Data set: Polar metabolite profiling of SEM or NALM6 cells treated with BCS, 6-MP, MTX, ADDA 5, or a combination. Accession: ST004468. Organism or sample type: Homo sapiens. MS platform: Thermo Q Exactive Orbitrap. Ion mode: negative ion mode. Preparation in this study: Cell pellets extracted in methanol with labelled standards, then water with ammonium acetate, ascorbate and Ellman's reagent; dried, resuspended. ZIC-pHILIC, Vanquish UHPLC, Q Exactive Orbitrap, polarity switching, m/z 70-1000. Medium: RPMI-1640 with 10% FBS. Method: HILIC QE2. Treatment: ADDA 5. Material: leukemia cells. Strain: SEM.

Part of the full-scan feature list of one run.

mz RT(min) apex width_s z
580.065 9.66 4.1e5 10 1
374.085 9.66 4.1e5 28 -
146.001 9.66 3.7e5 7 -
353.009 9.66 3.3e5 12 1
152.013 9.66 3.3e5 18 -
358.091 9.66 3.3e5 16 1
568.129 9.66 2.4e5 13 1
407.083 9.66 2.3e5 18 -
118.016 9.66 2.2e5 13 -
199.171 9.66 2.0e5 13 -
115.078 9.66 1.7e5 10 -
186.026 9.66 1.6e5 9 -
319.048 9.66 1.5e5 24 -
717.191 9.66 1.5e5 12 -
163.075 9.66 1.4e5 6 -
273.092 9.66 1.4e5 4 -
200.057 9.66 1.3e5 6 -
137.026 9.66 1.3e5 12 -
168.044 9.69 1.1e6 15 -
322.078 9.69 2.4e5 20 -
242.080 9.69 2.3e5 9 -
280.036 9.69 1.8e5 11 -
172.026 9.69 1.8e5 37 -
909.220 9.69 1.7e5 10 -
221.031 9.69 1.5e5 6 -
71.014 9.71 9.3e5 10 -
294.083 9.71 8.0e5 15 -
122.987 9.71 6.3e5 16 -
95.962 9.71 2.9e5 16 -
175.084 9.71 2.7e5 9 -
340.963 9.71 1.8e5 16 -
216.052 9.71 1.7e5 22 -
162.042 9.74 1.9e5 25 -
218.067 9.74 1.8e5 10 -
166.055 9.74 1.7e5 38 -
275.093 9.74 1.4e5 4 -
228.051 9.74 1.3e5 6 -
130.052 9.76 6.0e5 10 -
134.049 9.76 3.6e5 20 -
163.052 9.76 2.3e5 20 -
242.176 9.76 1.8e5 11 -
278.998 9.76 1.3e5 20 -
295.086 9.76 1.3e5 9 -
197.007 9.76 1.3e5 13 -
510.113 9.78 1.5e5 12 -
75.009 9.79 1.4e6 26 -
175.018 9.79 1.2e6 13 -
124.000 9.79 1.0e6 26 -
137.037 9.79 2.3e5 37 -
190.073 9.79 2.0e5 18 -
248.041 9.79 1.9e5 13 -
156.031 9.79 1.6e5 13 -
244.046 9.79 1.5e5 6 -
137.042 9.81 1.3e6 10 -
181.063 9.81 6.6e5 15 -
123.058 9.81 5.1e5 16 -
88.040 9.81 3.2e5 12 -
300.049 9.81 3.0e5 11 -
211.073 9.81 2.7e5 10 -
328.050 9.81 2.0e5 12 -
352.089 9.81 2.0e5 15 -
363.057 9.81 1.9e5 15 -
163.074 9.81 1.3e5 6 -
339.959 9.84 1.1e6 20 -
118.052 9.84 6.9e5 12 -
150.045 9.84 5.5e5 13 -
225.052 9.84 3.7e5 13 -
361.022 9.84 1.8e5 11 -
86.025 9.84 1.7e5 54 -
862.157 9.84 1.6e5 6 -
320.062 9.86 1.9e6 44 1
327.047 9.86 1.3e6 14 -
335.062 9.86 7.5e5 17 -
686.124 9.86 6.8e5 11 1
126.021 9.86 3.5e5 38 -
525.037 9.86 3.3e5 12 1
197.058 9.86 3.0e5 13 -
179.047 9.86 2.8e5 15 -
144.031 9.86 2.6e5 26 -
260.071 9.86 2.0e5 6 -
212.057 9.86 1.7e5 23 -
309.060 9.86 1.5e5 9 -
197.996 9.86 1.3e5 9 -
114.021 9.88 4.6e5 20 -
153.068 9.88 2.4e5 15 -
558.065 9.88 2.3e5 9 -
226.084 9.88 2.2e5 13 -
286.050 9.88 2.1e5 10 -
156.014 9.88 1.8e5 41 -
198.986 9.88 1.7e5 22 -
362.053 9.88 1.7e5 8 -
116.984 9.88 1.5e5 28 -
200.987 9.88 1.5e5 19 -
100.988 9.88 1.3e5 7 -
124.000 9.91 1.4e6 18 -
347.038 9.91 6.4e5 9 1
251.024 9.91 2.4e5 13 -
153.032 9.91 2.1e5 18 -
352.997 9.91 2.0e5 12 -
293.176 9.91 1.8e5 47 -
614.145 9.91 1.7e5 34 -
81.046 9.91 1.7e5 29 -
247.094 9.93 7.4e5 15 -
151.052 9.93 4.5e5 25 -
508.052 9.93 4.1e5 10 -
263.041 9.93 3.7e5 22 -
193.063 9.93 3.3e5 15 -
108.005 9.93 2.5e5 31 -
290.099 9.93 2.2e5 19 -
273.073 9.93 2.1e5 24 -
151.995 9.93 2.0e5 31 -
259.057 9.95 8.1e5 12 -
319.031 9.95 5.9e5 16 -
291.083 9.96 1.4e6 14 1
363.033 9.96 7.6e5 13 -
199.025 9.96 4.0e5 19 -
336.105 9.96 3.8e5 18 -
675.072 9.96 3.2e5 10 -
155.036 9.96 2.6e5 12 -
154.052 9.96 2.5e5 22 -
414.069 9.96 2.3e5 16 -
341.045 9.96 2.0e5 12 -
979.132 9.96 1.7e5 9 -
477.063 9.96 1.5e5 8 -
89.024 9.98 2.0e6 12 -
275.041 9.98 1.4e6 18 1
175.018 9.98 6.8e5 13 -
446.033 9.98 2.5e5 13 -
196.062 9.98 1.8e5 20 -
172.063 9.98 1.8e5 23 -
230.067 9.98 1.7e5 25 -
566.980 9.98 1.3e5 6 -
137.026 9.98 1.3e5 22 -
413.066 10.01 8.9e5 23 -
248.078 10.01 4.2e5 10 -
364.069 10.01 2.8e5 18 1
142.052 10.01 1.7e5 18 -
301.068 10.01 1.5e5 13 -
455.142 10.01 1.4e5 10 -
199.171 10.01 1.3e5 12 -
289.020 10.03 3.2e5 14 -
396.970 10.03 1.6e5 9 -
365.084 10.03 5.6e5 14 -
128.000 10.03 3.6e5 45 -
249.062 10.03 3.2e5 20 -
136.042 10.03 3.1e5 42 -
124.042 10.03 3.0e5 23 -
199.991 10.03 2.7e5 19 -
213.002 10.03 2.6e5 15 -
95.980 10.03 2.1e5 31 -
166.062 10.03 1.5e5 7 -
234.026 10.03 1.4e5 6 -
274.057 10.05 9.9e5 23 -
369.003 10.05 1.6e5 8 -
71.014 10.05 1.2e6 15 -
78.959 10.05 3.5e5 6 -
267.072 10.05 2.8e5 13 -
433.083 10.05 1.7e5 15 -
232.047 10.05 1.6e5 23 -
271.105 10.05 1.5e5 8 -
130.024 10.08 1.5e6 9 -
457.056 10.08 5.7e5 18 1
189.053 10.08 5.5e5 35 -
381.046 10.08 2.7e5 20 -
309.046 10.08 1.3e5 16 -
527.126 10.08 1.3e5 15 -
447.992 10.08 1.3e5 14 -
458.040 10.10 2.5e5 15 -
276.987 10.10 1.5e6 3 -
351.057 10.10 1.4e6 4 -
260.993 10.10 1.2e6 3 -
393.048 10.10 1.2e6 3 1
122.992 10.10 9.4e5 6 -
174.964 10.10 9.2e5 6 -
426.938 10.10 8.7e5 4 -
110.992 10.10 8.1e5 6 -
364.991 10.10 7.1e5 3 1
586.992 10.10 5.2e5 3 -
175.085 10.10 5.0e5 6 -
106.997 10.10 3.6e5 37 -
276.072 10.10 3.6e5 10 -
332.062 10.10 3.4e5 3 -
275.013 10.10 3.3e5 3 -
98.025 10.10 2.9e5 47 -
346.056 10.10 2.3e5 15 -
134.049 10.10 2.3e5 10 -
392.052 10.10 2.1e5 4 -
160.041 10.10 2.0e5 20 -
568.130 10.10 1.8e5 4 -
348.058 10.10 1.7e5 4 -
138.003 10.10 1.7e5 10 -
275.060 10.10 1.6e5 12 -
228.052 10.10 1.5e5 10 -
93.034 10.10 1.5e5 34 -
165.068 10.10 1.4e5 18 -
246.062 10.10 1.4e5 22 -
383.065 10.10 1.4e5 4 -
340.060 10.10 1.3e5 12 -
191.011 10.13 4.1e5 12 -
382.080 10.13 4.0e5 14 -
318.094 10.15 5.7e5 11 1
447.089 10.15 3.3e5 25 1
243.026 10.15 2.5e5 13 -
481.039 10.15 2.5e5 9 1
381.543 10.15 2.3e5 11 2
302.533 10.18 1.4e6 10 2
339.057 10.18 7.9e5 16 -
510.121 10.18 1.8e5 10 -
78.959 10.18 1.7e5 15 -
311.062 10.18 1.4e5 18 -
584.124 10.20 3.0e5 16 1
528.132 10.20 1.3e5 13 -
147.025 10.20 5.3e5 7 -
218.031 10.20 4.7e5 41 -
129.015 10.20 4.0e5 7 -
155.000 10.20 3.9e5 15 -
187.026 10.20 1.6e5 53 -
232.946 10.20 1.6e5 6 -
309.083 10.20 1.3e5 6 -
628.058 10.20 1.3e5 12 -
613.142 10.23 3.7e5 12 -
190.950 10.23 3.5e5 12 -
453.088 10.23 3.2e5 20 -
566.114 10.23 2.3e5 26 1
263.017 10.23 1.9e5 18 -
343.016 10.23 1.6e5 18 -
227.202 10.23 1.6e5 4 -
258.985 10.23 1.5e5 4 -
115.041 10.23 1.3e5 9 -
548.110 10.23 1.3e5 16 -
149.035 10.25 1.1e6 20 -
129.016 10.25 6.6e5 7 -
103.004 10.25 5.7e5 92 -
191.028 10.25 5.5e5 19 -
208.047 10.25 4.0e5 20 -
129.058 10.25 3.0e5 6 -
251.017 10.25 3.0e5 13 -
191.032 10.25 2.4e5 13 -
602.134 10.25 1.8e5 12 -
292.087 10.25 1.4e5 12 -
619.083 10.25 1.3e5 13 -
131.027 10.25 1.3e5 12 -
465.088 10.27 4.0e5 27 -
341.073 10.27 1.2e6 22 1
227.961 10.27 1.0e6 22 -
73.029 10.27 7.6e5 23 -
217.036 10.27 4.5e5 54 -
599.020 10.27 4.3e5 12 -
365.053 10.27 3.4e5 15 -
449.105 10.27 2.9e5 15 -
359.062 10.27 2.6e5 38 -
361.018 10.27 2.2e5 11 -
755.079 10.27 2.1e5 15 -
341.975 10.27 1.5e5 13 -
154.001 10.27 1.3e5 9 -
131.000 10.30 1.4e6 20 -
423.039 10.30 8.1e5 18 -
152.982 10.30 5.7e5 26 -
617.032 10.30 5.5e5 13 1
161.010 10.30 4.8e5 38 -
343.028 10.30 4.4e5 20 1
502.980 10.30 3.3e5 15 -
299.038 10.30 2.7e5 9 -
303.083 10.30 2.1e5 16 -
193.036 10.30 1.8e5 21 -
653.052 10.30 1.7e5 12 -
425.003 10.32 9.8e5 18 1
183.972 10.32 1.6e6 22 -
166.045 10.32 9.3e5 22 1
441.050 10.32 7.1e5 16 1
382.965 10.32 4.7e5 19 -
281.028 10.32 4.5e5 19 1
512.089 10.32 4.5e5 18 1
530.099 10.32 3.4e5 19 1
317.049 10.32 1.9e5 17 -
343.042 10.32 1.9e5 35 -
319.048 10.32 1.8e5 4 -
185.987 10.32 1.7e5 59 -
539.001 10.32 1.6e5 15 -
377.034 10.32 1.6e5 13 -
258.062 10.32 1.5e5 20 -
81.046 10.32 1.5e5 7 -
125.026 10.32 1.4e5 10 -
327.047 10.32 1.4e5 12 -
260.993 10.32 1.4e5 4 -
405.029 10.34 5.3e5 19 -
601.071 10.34 4.2e5 3 -
338.073 10.34 3.7e5 4 -
635.042 10.34 3.1e5 13 1
461.024 10.34 2.5e5 12 1
583.061 10.34 1.7e5 9 -
586.993 10.34 1.6e5 3 -
383.063 10.34 1.3e5 4 -
443.014 10.35 1.1e6 16 1
147.037 10.35 6.7e5 22 -
191.030 10.35 6.4e5 22 -
217.016 10.35 5.9e5 20 -
146.984 10.35 4.1e5 10 -
520.991 10.35 3.5e5 15 -
347.043 10.35 3.3e5 18 -
129.059 10.35 3.1e5 7 -
86.001 10.35 2.9e5 20 -
375.068 10.35 2.3e5 15 -
142.016 10.35 1.6e5 7 -
255.062 10.35 1.5e5 13 -
181.063 10.35 1.5e5 16 -
173.027 10.35 1.5e5 6 -
317.063 10.35 1.4e5 21 -
519.074 10.35 1.3e5 9 -
431.093 10.35 1.3e5 15 -
558.121 10.35 1.3e5 37 -
366.068 10.37 1.1e6 27 1
147.079 10.37 3.7e5 7 -
361.039 10.37 3.6e5 20 -
183.031 10.37 2.0e5 10 -
557.112 10.37 2.0e5 9 -
256.236 10.37 1.9e5 59 -
96.009 10.37 1.4e5 9 -
295.031 10.37 1.3e5 10 -
558.096 10.39 1.5e5 12 1
368.008 10.40 4.6e5 13 -
141.021 10.40 2.2e5 53 -
216.052 10.40 2.1e5 22 -
193.062 10.40 1.7e5 12 -
179.047 10.40 1.6e5 12 -
251.041 10.40 1.6e5 16 -
301.018 10.40 1.4e5 18 -
289.068 10.42 3.0e5 14 1
504.009 10.42 2.7e5 9 -
163.052 10.42 1.9e5 15 -
185.113 10.42 1.6e5 46 -
518.975 10.42 1.5e5 11 -
439.035 10.42 1.4e5 9 -
359.011 10.42 1.4e5 10 -
615.016 10.42 1.4e5 9 1
417.053 10.44 8.4e5 9 -
424.042 10.44 2.1e6 12 -
399.042 10.44 9.7e5 13 1
440.998 10.44 6.9e5 11 1
170.047 10.44 5.3e5 19 -
421.024 10.44 3.2e5 12 -
633.027 10.44 1.8e5 8 1
124.042 10.44 1.7e5 30 -
205.000 10.44 1.5e5 38 -
127.005 10.47 1.2e6 59 -
184.026 10.47 8.1e5 15 -
233.011 10.47 3.1e5 13 -
422.989 10.47 2.9e5 12 1
87.012 10.47 1.7e5 6 -
205.160 10.47 1.3e5 33 -
140.037 10.49 4.5e5 16 -
72.993 10.49 4.3e5 25 -
189.022 10.49 3.6e5 16 -
520.004 10.49 2.7e5 10 1
77.013 10.49 2.2e5 12 -
122.026 10.49 2.0e5 21 -
536.985 10.49 1.3e5 9 -
438.982 10.51 4.0e5 12 -
325.078 10.51 2.0e5 13 -
228.997 10.52 1.0e6 16 -
76.012 10.52 6.1e5 16 -
119.000 10.52 4.2e5 18 -
166.016 10.52 4.2e5 15 -
118.052 10.52 1.7e5 19 -
185.007 10.52 1.6e5 12 -
598.103 10.54 1.4e5 11 1
437.019 10.54 1.4e6 12 1
201.005 10.54 9.5e5 16 1
165.030 10.54 4.2e5 15 -
459.000 10.54 3.1e5 13 1
453.993 10.54 3.0e5 12 1
234.062 10.54 2.0e5 28 -
456.993 10.54 2.0e5 13 1
229.083 10.54 1.7e5 10 -
409.032 10.54 1.5e5 9 -
295.086 10.54 1.5e5 16 -
312.094 10.54 1.4e5 7 -
242.031 10.56 1.3e5 24 -
574.091 10.57 2.6e5 16 -
261.109 10.57 2.1e5 9 -
596.072 10.57 2.0e5 16 1
260.041 10.57 2.0e5 16 -
232.047 10.59 1.9e5 19 -
247.967 10.59 1.6e5 14 -
244.046 10.59 1.3e5 12 -
294.083 10.62 1.3e6 28 -
154.982 10.62 3.2e5 19 -
337.089 10.62 3.2e5 55 -
351.093 10.62 3.0e5 50 -
190.073 10.64 3.1e5 31 -
165.068 10.64 1.3e5 40 -
364.991 10.66 1.7e5 9 -
257.981 10.67 1.5e6 3 1
323.062 10.67 6.8e5 18 1
333.059 10.67 5.7e5 12 -
602.988 10.67 2.6e5 3 1
86.025 10.67 2.3e5 16 -
259.022 10.67 2.2e5 14 -
172.026 10.67 2.1e5 30 -
307.067 10.69 1.5e5 15 -
